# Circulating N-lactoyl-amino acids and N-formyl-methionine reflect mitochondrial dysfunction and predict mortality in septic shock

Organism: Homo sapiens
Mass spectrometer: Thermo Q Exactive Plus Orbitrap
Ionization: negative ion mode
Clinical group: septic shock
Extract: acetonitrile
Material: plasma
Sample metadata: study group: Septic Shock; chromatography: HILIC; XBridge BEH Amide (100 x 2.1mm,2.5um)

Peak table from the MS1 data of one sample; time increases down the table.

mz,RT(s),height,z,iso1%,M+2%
257.115,270,6.0e4,-,-,-
157.051,270,5.9e4,-,-,-
339.964,270,5.2e4,-,-,-
338.114,270,5.0e4,-,-,-
200.986,270,4.9e4,-,-,-
74.025,272,6.4e5,-,-,-
235.063,272,3.7e5,-,-,-
460.063,272,3.3e5,-,-,-
215.104,272,2.8e5,-,-,-
283.078,272,1.8e5,-,-,-
99.007,272,1.6e5,-,-,-
185.013,272,1.5e5,-,-,-
176.057,272,1.2e5,-,-,-
194.067,272,1.1e5,-,-,-
208.976,272,9.4e4,-,-,-
462.060,272,9.2e4,-,-,-
359.099,272,8.4e4,-,-,-
379.997,272,8.2e4,-,-,-
118.970,272,6.9e4,-,-,-
199.059,272,6.7e4,-,-,-
211.073,272,6.3e4,-,-,-
306.100,272,5.5e4,-,-,-
323.116,272,5.4e4,-,-,-
162.049,272,4.7e4,-,-,-
77.021,273,9.6e5,-,-,-
304.085,273,6.4e5,-,-,-
142.051,273,5.8e5,1,7,-
146.046,273,3.8e5,-,-,-
250.076,273,2.0e5,-,-,-
120.997,273,1.9e5,-,-,-
382.153,273,1.2e5,-,-,-
237.076,273,1.2e5,-,-,-
132.030,273,9.3e4,-,-,-
261.080,273,8.7e4,-,-,-
337.095,273,6.4e4,-,-,-
230.047,273,6.1e4,-,-,-
176.037,273,5.3e4,-,-,-
281.126,273,5.0e4,-,-,-
203.037,274,7.6e5,-,-,-
310.065,274,6.3e5,-,-,-
